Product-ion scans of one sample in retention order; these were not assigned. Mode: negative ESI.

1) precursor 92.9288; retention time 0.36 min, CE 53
62.0388	13
64.0068	29
65.0144	100
65.9985	31
68.9291	15
81.8893	14
92.9291	32

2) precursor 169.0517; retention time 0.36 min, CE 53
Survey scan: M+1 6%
61.9880	29
77.0045	27
79.9580	33
91.9906	29
115.0298	27
134.8666	100

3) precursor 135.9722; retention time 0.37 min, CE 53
61.9884	100
66.9972	7
88.8891	6
100.9274	20
135.9727	10

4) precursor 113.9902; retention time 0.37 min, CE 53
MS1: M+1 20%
62.9902	23
68.9959	100
69.9993	100
91.9931	35
103.1405	22

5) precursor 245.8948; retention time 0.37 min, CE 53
61.9882	100

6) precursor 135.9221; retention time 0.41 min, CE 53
61.9883	100
65.0145	8
100.9272	19

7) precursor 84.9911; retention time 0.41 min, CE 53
55.5408	13
84.9913	100

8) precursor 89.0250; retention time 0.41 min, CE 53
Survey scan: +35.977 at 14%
63.9495	23
64.2341	21
70.6855	21
89.0251	100

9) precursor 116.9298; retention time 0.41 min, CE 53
54.0277	6
80.0131	7
91.9897	10
100.9271	100

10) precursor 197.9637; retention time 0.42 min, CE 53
61.9883	100
68.9958	31
91.9909	12
111.0283	7
126.1687	8
162.8405	19

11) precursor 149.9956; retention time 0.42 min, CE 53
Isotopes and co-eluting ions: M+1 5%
50.9639	76
51.0302	71
63.1436	78
74.4394	83
81.2417	87
90.2167	88
105.7252	98
132.2242	100
144.1920	95

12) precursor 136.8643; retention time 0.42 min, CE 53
65.9988	17
66.9030	12
79.9576	19
91.9906	14
99.9271	53
136.8640	100

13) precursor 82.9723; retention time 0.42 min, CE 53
55.8699	100
61.2946	79
64.9315	81
71.6128	76

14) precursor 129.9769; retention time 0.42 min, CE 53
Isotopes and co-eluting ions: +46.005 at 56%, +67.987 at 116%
52.8027	4
61.9883	100
74.9185	6
101.3398	6
124.9640	7

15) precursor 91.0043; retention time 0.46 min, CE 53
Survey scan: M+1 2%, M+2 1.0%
50.4579	89
50.6352	81
61.7172	98
65.4577	81
82.8673	100

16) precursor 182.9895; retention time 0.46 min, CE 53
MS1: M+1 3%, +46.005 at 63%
68.9958	100
112.9872	29

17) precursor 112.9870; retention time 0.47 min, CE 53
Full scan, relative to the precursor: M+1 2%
68.9958	100
112.9872	5

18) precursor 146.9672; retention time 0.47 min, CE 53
61.9883	100

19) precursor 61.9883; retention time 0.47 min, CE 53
61.9883	100

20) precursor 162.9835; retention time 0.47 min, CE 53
61.9884	100
91.9922	3
100.9273	2
111.0484	2
118.9944	3

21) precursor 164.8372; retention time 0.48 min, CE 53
54.7849	23
61.9884	100
68.8459	20
164.8386	40

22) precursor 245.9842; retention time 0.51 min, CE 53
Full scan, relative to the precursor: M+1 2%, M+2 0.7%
61.9884	100

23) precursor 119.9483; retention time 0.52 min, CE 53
61.9883	100

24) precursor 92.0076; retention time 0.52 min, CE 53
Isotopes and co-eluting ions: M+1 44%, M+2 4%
57.6512	77
64.1543	83
65.0146	100
82.4247	96

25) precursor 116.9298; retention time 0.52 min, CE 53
99.9269	100
116.9300	54

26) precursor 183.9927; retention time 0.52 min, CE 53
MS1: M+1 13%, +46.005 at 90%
68.9959	100
69.9992	49
73.0564	3
91.9926	6
112.9871	12
113.9903	23
137.9066	5
145.9434	3
162.0760	2

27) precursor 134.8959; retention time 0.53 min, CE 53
65.0144	4
91.9914	6
99.9269	70
134.8961	100

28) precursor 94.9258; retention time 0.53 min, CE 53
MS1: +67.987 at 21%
55.2818	54
59.2296	55
63.7805	51
71.6664	58
80.9240	78
91.9896	100
94.9258	96

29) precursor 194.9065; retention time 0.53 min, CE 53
61.9883	17
76.9704	42
81.9435	12
91.9890	17
91.9937	17
99.9267	29
116.9298	39
130.9930	16
132.8690	23
135.9420	12
163.1297	16
170.8175	14
177.9047	100
194.9069	45

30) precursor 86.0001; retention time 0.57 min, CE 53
53.2491	4
58.0322	3
59.6260	3
63.0533	4
86.0002	100

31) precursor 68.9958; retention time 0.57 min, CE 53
51.7981	100
59.5226	92

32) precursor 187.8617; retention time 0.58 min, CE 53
61.9884	100
91.9906	13
99.9272	10
100.9522	5
141.8697	69
159.8802	40
168.2144	6
187.8620	7

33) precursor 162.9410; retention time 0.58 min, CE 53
61.9883	100
70.9777	2
118.9941	4

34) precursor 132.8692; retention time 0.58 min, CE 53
68.9959	100
112.9870	15
115.9226	6
132.8692	94

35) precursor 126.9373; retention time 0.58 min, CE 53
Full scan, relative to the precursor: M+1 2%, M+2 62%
52.8445	8
60.0781	8
69.3652	7
78.5345	8
82.9466	100
89.3465	8
119.5713	9

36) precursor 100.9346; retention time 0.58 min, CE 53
68.8855	13
91.9924	29
100.9346	100

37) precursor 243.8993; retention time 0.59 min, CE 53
61.9884	100
91.9910	6
243.8998	4

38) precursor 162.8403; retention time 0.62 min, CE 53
61.9883	100
116.9224	4
118.9941	3
162.8403	11

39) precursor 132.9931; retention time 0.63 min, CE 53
68.9958	100
91.9926	8
97.9323	7
99.9265	7
100.9240	5
112.9869	10
115.9223	8

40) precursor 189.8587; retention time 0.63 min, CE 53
61.9884	100
91.9906	7
143.8663	33
161.8775	28

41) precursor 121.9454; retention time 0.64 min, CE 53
61.9883	100
68.2966	3
78.4962	3
88.4935	3
91.9927	8

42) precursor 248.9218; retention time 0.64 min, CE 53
61.9884	30
99.9267	100
108.9355	8
115.9224	9

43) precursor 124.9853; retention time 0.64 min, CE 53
52.6639	2
61.9883	100
91.9895	4
96.9609	4
112.5613	3
115.7302	4
118.3306	3

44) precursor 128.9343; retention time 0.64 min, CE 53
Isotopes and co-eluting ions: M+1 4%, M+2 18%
52.8399	8
84.9437	100
86.6760	10
91.9896	12
99.9268	30
106.6804	11

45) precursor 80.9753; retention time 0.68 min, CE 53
50.1745	71
50.7036	81
54.5003	85
60.2198	100
70.8566	92

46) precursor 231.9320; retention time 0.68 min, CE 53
61.9883	100
85.0943	13
90.1166	12
91.9912	25
99.9271	85
128.9566	13
178.8447	16
187.9432	16

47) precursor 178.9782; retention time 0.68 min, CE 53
65.9340	9
79.9581	18
84.9912	100
91.9907	10
125.0673	9

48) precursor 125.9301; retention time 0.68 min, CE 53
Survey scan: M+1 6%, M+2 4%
65.9985	29
71.4527	19
99.7371	20
109.8693	22
125.9302	100

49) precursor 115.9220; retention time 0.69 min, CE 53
53.8472	31
63.1862	38
63.7490	31
78.2037	37
82.6221	39
99.9269	100

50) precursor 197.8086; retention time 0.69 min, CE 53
61.9882	100
68.9960	55
91.9889	52
91.9948	36
160.8433	28
162.8407	96
197.8092	56

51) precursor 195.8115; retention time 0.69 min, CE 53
63.9937	11
91.9916	100
138.9168	16
160.8434	89
195.8122	18

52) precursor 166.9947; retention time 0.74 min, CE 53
68.9959	100
91.9880	13
91.9929	23
107.9267	11
132.8697	24

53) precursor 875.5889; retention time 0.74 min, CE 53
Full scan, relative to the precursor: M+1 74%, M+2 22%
79.9578	100
80.9657	23
875.5927	11

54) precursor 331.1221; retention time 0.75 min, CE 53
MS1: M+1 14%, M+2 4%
79.9578	46
91.9913	31
95.9533	15
96.9612	100
97.9606	4
131.8439	4
252.1676	7

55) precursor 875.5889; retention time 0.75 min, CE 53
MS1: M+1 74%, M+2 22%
79.9577	100
80.9656	22
152.0135	2

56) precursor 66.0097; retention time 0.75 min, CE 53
65.0079	1
66.0098	100

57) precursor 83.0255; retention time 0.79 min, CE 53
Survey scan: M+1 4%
52.3654	7
75.9582	7
80.7558	8
83.0256	100

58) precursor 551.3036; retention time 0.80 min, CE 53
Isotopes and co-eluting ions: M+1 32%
79.9577	18
91.9914	3
96.9611	100
551.3065	12

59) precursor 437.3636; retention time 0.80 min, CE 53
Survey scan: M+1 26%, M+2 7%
50.9362	20
55.9800	21
91.9888	54
96.9612	35
108.0693	24
354.1999	33
437.3643	100

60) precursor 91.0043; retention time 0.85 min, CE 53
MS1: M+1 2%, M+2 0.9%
55.2432	68
58.5099	74
60.3356	86
61.8509	95
80.6965	100

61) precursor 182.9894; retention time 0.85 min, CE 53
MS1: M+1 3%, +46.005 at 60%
68.9958	100
112.9871	24

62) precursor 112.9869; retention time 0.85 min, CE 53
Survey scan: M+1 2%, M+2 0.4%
68.9958	100
112.9871	3

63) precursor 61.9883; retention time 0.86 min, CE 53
61.9883	100

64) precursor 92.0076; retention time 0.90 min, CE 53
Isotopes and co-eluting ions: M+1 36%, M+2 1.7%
62.1955	100

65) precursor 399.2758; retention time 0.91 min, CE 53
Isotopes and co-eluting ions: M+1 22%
60.9629	24
79.9582	69
91.9899	100
96.9614	65
174.9730	24

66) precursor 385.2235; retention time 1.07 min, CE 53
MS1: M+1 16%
54.4578	23
74.6532	27
76.3826	26
89.5970	26
91.9910	100
92.7071	28
105.8084	29
181.7707	30
305.3180	33

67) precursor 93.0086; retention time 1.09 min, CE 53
56.2411	89
57.6835	90
60.2091	100

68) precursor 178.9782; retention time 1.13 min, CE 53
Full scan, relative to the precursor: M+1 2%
80.9657	7
84.9912	100
91.9925	11
107.0038	6

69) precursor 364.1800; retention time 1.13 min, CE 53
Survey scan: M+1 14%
79.9578	100
88.8763	15
91.9891	48
101.9758	14
225.1574	16
352.1441	18
364.1827	43

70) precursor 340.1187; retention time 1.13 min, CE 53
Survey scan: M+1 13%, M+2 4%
61.9883	100
91.9910	4

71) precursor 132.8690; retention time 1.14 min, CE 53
66.0378	9
91.8920	11
91.9913	11
132.8693	100

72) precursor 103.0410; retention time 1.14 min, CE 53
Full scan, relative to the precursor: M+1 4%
59.0138	100
61.9884	31
73.0295	10
103.0411	31

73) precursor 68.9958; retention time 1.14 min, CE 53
51.1892	98
53.2124	99
57.0729	100
66.8284	100

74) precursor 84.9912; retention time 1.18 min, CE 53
51.2011	9
54.2049	7
56.3622	8
66.1919	9
66.8586	9
70.7311	9
84.9913	100

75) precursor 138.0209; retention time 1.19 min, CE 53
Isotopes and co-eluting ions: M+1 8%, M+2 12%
65.9989	54
74.0608	30
108.0228	49
138.0206	100

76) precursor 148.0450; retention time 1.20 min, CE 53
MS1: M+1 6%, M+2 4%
57.9756	100
97.2516	25
120.7268	32
144.0029	26
148.0457	38

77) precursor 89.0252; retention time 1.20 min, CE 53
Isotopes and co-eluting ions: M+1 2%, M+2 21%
51.4644	14
56.8767	13
60.1519	13
75.6058	18
75.6109	14
79.8364	17
84.2904	14
84.8295	15
89.0251	100

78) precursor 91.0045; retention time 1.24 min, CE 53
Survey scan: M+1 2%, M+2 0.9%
52.2632	97
58.2491	90
61.5422	100

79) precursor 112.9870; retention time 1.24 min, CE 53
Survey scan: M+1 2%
68.9958	100
112.9869	4

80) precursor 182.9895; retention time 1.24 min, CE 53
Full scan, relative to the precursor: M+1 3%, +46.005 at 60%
68.9958	100
112.9871	34

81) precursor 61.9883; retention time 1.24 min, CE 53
61.9884	100

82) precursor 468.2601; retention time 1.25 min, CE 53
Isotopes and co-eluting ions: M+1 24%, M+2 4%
61.9883	100

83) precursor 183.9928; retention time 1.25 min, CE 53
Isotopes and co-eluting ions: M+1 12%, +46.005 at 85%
68.9959	100
69.9992	54
112.9870	13
113.9903	24

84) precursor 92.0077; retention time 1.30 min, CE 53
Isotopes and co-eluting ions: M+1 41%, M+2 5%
52.9676	92
71.1546	100

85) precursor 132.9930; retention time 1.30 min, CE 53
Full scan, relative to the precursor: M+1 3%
65.9904	3
68.9958	100
91.0997	2
91.9904	8
112.9870	15
121.1315	3
130.0174	3

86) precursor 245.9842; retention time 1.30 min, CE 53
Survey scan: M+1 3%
61.9883	100
91.9923	5

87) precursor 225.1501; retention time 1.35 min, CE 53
67.0273	91
81.9529	75
91.9939	80
190.7854	74
193.9175	84
195.0282	83
214.9085	100

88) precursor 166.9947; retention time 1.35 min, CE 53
58.0150	10
68.9958	100
111.0648	13
118.7677	10
132.3208	13

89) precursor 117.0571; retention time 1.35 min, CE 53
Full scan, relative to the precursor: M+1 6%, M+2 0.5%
71.0504	79
99.9269	5
117.0572	100

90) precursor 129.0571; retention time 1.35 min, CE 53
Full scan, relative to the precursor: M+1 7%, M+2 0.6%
61.9824	6
82.0893	7
83.0680	6
84.9437	16
91.9904	8
129.0573	100

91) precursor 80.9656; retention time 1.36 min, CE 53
80.9657	100

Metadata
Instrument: Thermo Q Exactive Orbitrap
Sample: run type: pooled QC; material: Duodenum; chromatography: HILIC; Merck SeQuant ZIC-HILIC (150 x 2.1 mm, 5 µm)
Dataset: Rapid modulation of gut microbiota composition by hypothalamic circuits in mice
